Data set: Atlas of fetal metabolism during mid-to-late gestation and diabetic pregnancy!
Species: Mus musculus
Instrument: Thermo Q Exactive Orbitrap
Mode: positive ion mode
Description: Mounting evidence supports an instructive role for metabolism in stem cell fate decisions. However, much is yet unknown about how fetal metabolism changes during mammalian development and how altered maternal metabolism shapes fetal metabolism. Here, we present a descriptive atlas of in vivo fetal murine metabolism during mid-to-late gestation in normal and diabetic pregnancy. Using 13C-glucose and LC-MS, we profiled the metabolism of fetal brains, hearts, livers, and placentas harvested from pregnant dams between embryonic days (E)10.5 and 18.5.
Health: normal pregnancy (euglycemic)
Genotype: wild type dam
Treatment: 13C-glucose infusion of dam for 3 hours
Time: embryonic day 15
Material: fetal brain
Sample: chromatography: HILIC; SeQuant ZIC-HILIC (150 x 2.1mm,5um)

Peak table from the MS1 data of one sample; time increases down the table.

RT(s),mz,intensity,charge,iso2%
746,260.1706,2.8e4,-,-
746,833.2078,2.1e4,-,-
746,112.0756,2.0e4,-,-
746,957.3318,2.0e4,-,-
746,280.1613,1.8e4,-,-
746,118.0998,1.2e4,-,-
746,855.1907,1.0e4,-,-
746,104.0425,9.8e3,-,-
749,147.1045,9.2e4,-,-
749,212.0123,8.8e4,-,-
749,258.0597,8.4e4,-,-
749,147.0885,8.1e4,-,-
749,212.0548,7.8e4,-,-
749,147.1363,6.8e4,-,-
749,533.1621,6.3e4,-,-
749,326.0887,4.6e4,1,-
749,147.1218,4.1e4,-,-
749,147.1263,3.8e4,-,-
749,546.1573,3.1e4,-,-
749,212.1391,2.9e4,-,-
749,380.1897,2.6e4,-,-
749,240.0491,2.2e4,-,-
749,130.1018,1.9e4,-,-
749,827.1948,1.8e4,-,-
749,166.0490,1.6e4,-,-
749,180.1011,1.5e4,-,-
749,130.0463,1.3e4,-,-
749,213.1312,1.1e4,-,-
749,157.0856,1.0e4,-,-
749,216.1223,8.4e3,-,-
749,353.2054,8.0e3,-,-
753,276.0701,1.5e5,1,-
753,212.0857,1.4e5,-,-
753,492.1803,1.2e5,-,-
753,152.0467,1.1e5,-,-
753,194.0439,1.0e5,1,-
753,286.0544,9.8e4,1,-
753,353.1173,8.1e4,-,-
753,679.2670,6.6e4,1,-
753,986.1922,6.4e4,-,-
753,681.0981,5.8e4,1,-
753,212.0805,5.2e4,-,-
753,147.0870,4.5e4,-,-
753,811.2250,4.3e4,1,-
753,367.1331,4.2e4,-,-
753,73.9023,4.1e4,-,-
753,212.1354,3.9e4,-,-
753,154.0437,3.5e4,-,-
753,492.1374,3.1e4,-,-
753,147.0985,3.0e4,-,-
753,80.5181,2.9e4,-,-
753,643.1430,2.7e4,-,-
753,216.6310,2.7e4,-,-
753,981.2376,2.6e4,-,-
753,490.1491,2.4e4,-,-
753,212.0500,2.4e4,-,-
753,176.0333,2.3e4,-,-
753,876.2101,2.1e4,-,-
753,262.0494,2.0e4,-,-
753,143.0810,2.0e4,-,-
753,129.0167,1.9e4,-,-
753,636.2537,1.9e4,-,-
753,117.1021,1.8e4,-,-
753,73.3517,1.7e4,-,-
753,130.0692,1.7e4,-,-
753,813.2069,1.5e4,-,-
753,344.0354,1.5e4,-,-
753,348.0707,1.5e4,-,-
753,439.2089,1.4e4,-,-
753,111.0065,1.3e4,-,-
753,215.1630,9.7e3,-,-
753,187.1070,9.3e3,-,-
753,115.0752,8.6e3,-,-
756,257.1790,2.1e5,1,-
756,212.0607,1.6e5,-,-
756,147.0659,1.5e5,-,-
756,252.1623,1.3e5,-,-
756,253.1656,7.8e4,-,-
756,687.1080,6.7e4,1,-
756,212.1782,6.4e4,-,-
756,147.1243,4.4e4,-,-
756,322.1448,3.7e4,-,-
756,571.1178,3.7e4,-,-
756,123.5940,3.6e4,-,-
756,382.1988,3.4e4,-,-
756,212.1140,3.3e4,-,-
756,212.0707,3.0e4,-,-
756,506.1269,2.9e4,-,-
756,102.0550,2.5e4,-,-
756,246.1377,2.4e4,-,-
756,567.2482,2.0e4,-,-
756,255.1723,1.9e4,-,-
756,246.1919,1.8e4,-,-
756,432.2541,1.7e4,-,-
756,154.0857,1.4e4,-,-
756,709.9307,1.3e4,-,-
756,463.0933,1.2e4,-,-
756,104.0591,1.1e4,-,-
756,330.2009,1.1e4,-,-
756,262.1425,1.0e4,-,-
756,206.1016,1.0e4,-,-
759,174.1231,7.0e4,-,-
759,385.0709,6.4e4,1,-
759,254.1689,5.0e4,-,-
759,229.1535,4.4e4,-,-
759,160.0749,3.8e4,-,-
759,177.1016,3.7e4,-,-
759,186.1230,2.1e4,-,-
759,226.1066,1.1e4,-,-
759,89.0712,1.1e4,-,-
762,276.1945,5.0e4,1,-
762,401.0484,4.1e4,-,-
762,388.0207,2.9e4,-,-
762,407.0528,2.8e4,-,-
762,256.1747,2.7e4,-,-
762,247.1772,2.4e4,-,-
762,423.0296,1.7e4,-,-
762,382.0129,1.6e4,-,-
762,246.2203,1.5e4,-,-
762,173.1279,1.1e4,-,-
762,81.0173,8.5e3,-,-
762,422.0342,7.8e3,-,-
762,200.1828,7.5e3,-,-
765,366.0388,1.2e5,1,-
765,212.1256,1.2e5,-,-
765,363.0448,2.2e4,-,-
765,300.1934,1.4e4,-,-
765,370.2318,1.1e4,-,-
765,464.0160,1.1e4,-,-
769,79.0215,1.2e5,-,-
769,191.0759,1.0e5,-,-
769,236.0721,2.5e4,-,-
769,266.0776,1.7e4,-,-
769,185.0680,1.5e4,-,-
769,224.1274,1.1e4,-,-
769,225.0511,1.1e4,-,-
769,150.0756,9.6e3,-,-
769,213.1227,9.1e3,-,-
772,231.0684,2.9e4,-,-
772,249.0660,1.2e4,-,-
772,289.0522,1.0e4,-,-
772,353.2054,8.9e3,-,-
772,196.1171,7.3e3,-,-
772,167.0808,6.5e3,-,-
775,175.1417,2.1e5,1,-
775,175.0575,1.5e5,-,-
775,175.1496,8.0e4,-,-
775,175.1285,5.6e4,-,-
775,175.0853,5.1e4,-,-
775,175.1059,4.5e4,-,-
775,175.1024,4.3e4,-,-
775,175.1005,3.5e4,-,-
775,176.1446,1.4e4,-,-
775,242.1569,1.1e4,-,-
775,157.1075,1.0e4,-,-
775,145.0966,9.7e3,-,-
775,218.1378,8.8e3,-,-
775,92.0708,6.4e3,-,-
778,175.1102,1.9e5,-,-
778,175.1792,1.7e5,1,-
778,175.1262,1.6e5,-,-
778,175.1246,1.3e5,-,-
778,175.1081,8.2e4,-,-
778,175.0595,5.8e4,-,-
778,175.1337,5.6e4,-,-
778,349.2288,4.0e4,-,-
778,253.0952,1.7e4,-,-
778,73.0632,9.6e3,-,-
778,253.1789,7.7e3,-,-
782,175.1115,1.6e5,-,-
782,158.0918,1.5e5,1,-
782,219.0819,1.2e5,-,-
782,123.0401,1.1e5,1,14
782,175.0550,1.0e5,1,-
782,238.1137,5.2e4,-,-
782,219.1077,4.5e4,-,-
782,70.0650,4.0e4,-,-
782,175.1308,3.7e4,-,-
782,178.1282,3.7e4,-,-
782,257.1517,3.5e4,-,-
782,130.0971,2.8e4,-,-
782,254.0912,2.8e4,-,-
782,371.2108,2.7e4,-,-
782,295.0763,2.3e4,-,-
782,259.0743,2.1e4,-,-
782,213.0738,2.0e4,-,-
782,177.1185,1.9e4,-,-
782,179.0899,1.6e4,-,-
782,317.0584,1.6e4,-,-
782,408.1868,1.4e4,-,-
782,391.0507,1.3e4,-,-
782,235.0556,1.3e4,-,-
782,284.1955,1.2e4,-,-
782,195.0643,1.0e4,-,-
782,313.0738,9.0e3,-,-
782,295.1178,8.9e3,-,-
782,99.0554,8.7e3,-,-
782,115.0752,7.6e3,-,-
782,169.0853,7.5e3,-,-
782,284.2937,7.2e3,-,-
782,394.1876,6.8e3,-,-
782,141.1017,6.1e3,-,-
785,255.0964,9.8e4,1,-
785,175.1816,9.7e4,1,-
785,237.0800,3.3e4,-,-
785,165.0669,2.4e4,-,-
785,171.1373,1.3e4,-,-
785,235.0972,1.3e4,-,-
785,201.9722,1.2e4,-,-
785,391.9587,9.2e3,-,-
785,134.0806,8.2e3,-,-
785,82.0141,8.1e3,-,-
785,249.1952,7.9e3,-,-
785,150.0261,5.2e3,-,-
789,175.1373,2.6e4,-,-
789,330.0715,1.4e4,-,-
789,250.1790,8.1e3,-,-
789,229.1985,8.1e3,-,-
789,331.0008,6.8e3,-,-
789,128.1067,6.7e3,-,-
789,340.0273,6.7e3,-,-
789,187.1071,6.7e3,-,-
789,501.9997,6.3e3,-,-
792,164.0663,1.7e5,1,15
792,146.1646,4.6e4,-,-
792,180.0437,4.5e4,-,-
792,212.0572,4.4e4,-,-
792,137.9834,4.0e4,-,-
792,220.9243,1.8e4,-,-
792,212.1108,1.7e4,-,-
792,198.1228,9.9e3,-,-
792,240.1697,9.6e3,-,-
792,198.0064,8.2e3,-,-
792,336.9134,7.7e3,-,-
792,202.1433,7.5e3,-,-
792,180.9034,6.8e3,-,-
792,300.2006,6.4e3,-,-
795,142.9476,5.6e4,-,-
795,275.0898,2.2e4,-,-
795,157.0279,1.2e4,-,-
795,215.0755,1.0e4,-,-
795,242.9984,9.9e3,-,-
795,222.9201,8.7e3,-,-
795,354.0341,8.6e3,-,-
795,198.0965,8.2e3,-,-
795,239.9313,7.7e3,-,-
795,176.9610,7.6e3,-,-
795,186.9112,6.8e3,-,-
795,447.3446,6.0e3,-,-
799,274.0557,1.9e4,-,-
799,164.0078,1.0e4,-,-
799,178.9855,9.4e3,-,-
799,113.0709,6.8e3,-,-
799,179.0099,6.1e3,-,-
802,203.0058,2.4e4,-,-
802,212.1196,9.4e3,-,-
802,313.9819,6.1e3,-,-
802,318.9373,5.7e3,-,-
802,124.0036,5.3e3,-,-
802,144.1379,4.8e3,-,-
805,396.9137,8.2e3,-,-
805,332.0523,7.0e3,-,-
805,136.0752,6.6e3,-,-
805,201.1228,5.7e3,-,-
805,242.9061,5.6e3,-,-
805,100.0394,5.3e3,-,-
805,392.2855,5.3e3,-,-
809,451.1175,8.1e4,1,14
809,252.1621,4.3e4,2,-
809,189.1238,3.5e4,-,-
809,473.0997,3.5e4,-,-
809,189.0657,3.3e4,-,-
809,163.0323,2.0e4,-,-
809,189.1477,1.1e4,-,-
809,189.1214,1.1e4,-,-
809,215.0153,8.5e3,-,-
809,495.0818,8.4e3,-,-
809,118.0522,7.2e3,-,-
809,104.0425,6.8e3,-,-
809,253.1463,5.9e3,-,-
809,271.2255,5.9e3,-,-
812,211.1160,4.7e4,-,-
812,189.2021,4.4e4,-,-
812,144.1126,4.4e4,-,-
812,189.1601,3.9e4,-,-
812,400.2214,2.8e4,-,-
812,189.0631,2.6e4,-,-
812,189.1412,2.1e4,-,-
812,189.1457,1.6e4,-,-
812,217.9491,1.4e4,-,-
812,223.9534,1.3e4,-,-
812,233.0977,1.2e4,-,-
812,172.1073,1.1e4,-,-
812,252.1293,9.9e3,-,-
812,158.9214,8.2e3,-,-
812,400.8854,8.1e3,-,-
812,233.1234,7.3e3,-,-
812,118.1202,7.2e3,-,-
812,152.0701,6.3e3,-,-
812,81.0451,5.6e3,-,-
812,218.1014,5.4e3,-,-
812,205.1177,4.3e3,-,-
816,190.1311,7.4e4,-,-
816,212.0103,3.9e4,-,-
816,212.0805,2.3e4,-,-
816,291.0672,1.5e4,-,-
816,218.9834,1.4e4,-,-
816,212.0775,1.3e4,-,-
816,193.0010,8.4e3,-,-
816,215.1628,8.2e3,-,-
816,218.1853,8.0e3,-,-
816,171.0880,7.3e3,-,-
816,178.9022,5.5e3,-,-
816,154.0857,5.4e3,-,-
819,189.1428,3.5e4,-,-
819,212.1151,1.8e4,-,-
819,189.1516,1.2e4,-,-
819,189.0991,8.6e3,-,-
819,225.1220,7.1e3,-,-
819,188.9570,6.3e3,-,-
819,118.0903,5.6e3,-,-
819,232.1169,5.5e3,-,-
819,331.0006,5.4e3,-,-
819,314.1778,5.0e3,-,-
819,437.9230,4.9e3,-,-
819,185.9897,4.6e3,-,-
822,189.1631,4.6e4,-,-
822,153.0904,6.7e3,-,-
822,136.9458,6.5e3,-,-
822,198.9425,6.5e3,-,-
822,112.0756,5.6e3,-,-
822,190.9567,5.5e3,-,-
822,227.1379,4.3e3,-,-
826,212.1270,7.1e4,-,-
833,274.9581,8.0e4,-,-
833,262.8870,7.6e4,-,-
833,279.9135,4.3e4,-,-
833,284.8688,4.0e4,-,-
833,325.8952,1.1e4,-,-
833,469.0187,7.7e3,-,-
833,176.9609,4.6e3,-,-
836,306.8506,1.4e4,-,-
836,366.9091,8.9e3,-,-
836,360.9044,8.3e3,-,-
836,473.9740,7.4e3,-,-
836,300.8425,7.3e3,-,-
836,118.0733,6.7e3,-,-
836,342.2004,6.4e3,-,-
836,320.9270,6.3e3,-,-
836,278.8606,6.3e3,-,-
836,344.9271,5.8e3,-,-
836,274.1749,4.8e3,-,-
840,128.0815,5.0e3,-,-
843,230.1738,4.2e3,-,-
847,277.0937,9.3e3,-,-
847,104.0988,6.7e3,-,-
847,171.0874,6.0e3,-,-
847,213.0627,4.6e3,-,-
850,91.0542,4.2e3,-,-
854,260.0095,4.1e3,-,-
854,245.1485,3.9e3,-,-
857,337.8975,1.4e5,-,-
857,354.9239,1.0e5,-,-
857,342.8529,3.9e4,-,-
857,359.8793,3.8e4,-,-
857,364.8348,3.5e4,-,-
857,400.8950,1.2e4,-,-
857,386.8162,1.0e4,-,-
857,405.8486,8.9e3,-,-
857,468.8563,5.4e3,-,-
857,104.0743,4.4e3,-,-
857,138.0545,4.0e3,-,-
861,212.1308,4.5e4,-,-
864,104.0427,5.9e3,-,-
864,216.1224,5.4e3,-,-
864,118.0524,5.1e3,-,-
864,170.1283,4.3e3,-,-
864,169.0465,3.9e3,-,-
868,194.0975,4.9e3,-,-
868,182.1170,4.5e3,-,-
872,212.1730,2.0e4,-,-
872,226.1790,5.1e3,-,-
872,312.9988,4.9e3,-,-
872,340.0397,4.9e3,-,-
872,244.2260,4.4e3,-,-
872,211.1687,3.8e3,-,-
879,141.0504,4.3e4,-,-
879,212.0524,1.7e4,-,-
879,150.0262,4.8e3,-,-
879,186.9112,4.1e3,-,-
879,187.1322,3.8e3,-,-
882,209.0682,3.4e4,-,-
882,197.0081,1.2e4,-,-
882,118.1000,8.5e3,-,-
882,118.0733,6.2e3,-,-
882,190.1432,5.8e3,-,-
882,198.9424,4.5e3,-,-
882,198.0067,4.1e3,-,-
886,284.2935,4.2e3,-,-
889,434.8901,2.2e4,-,-
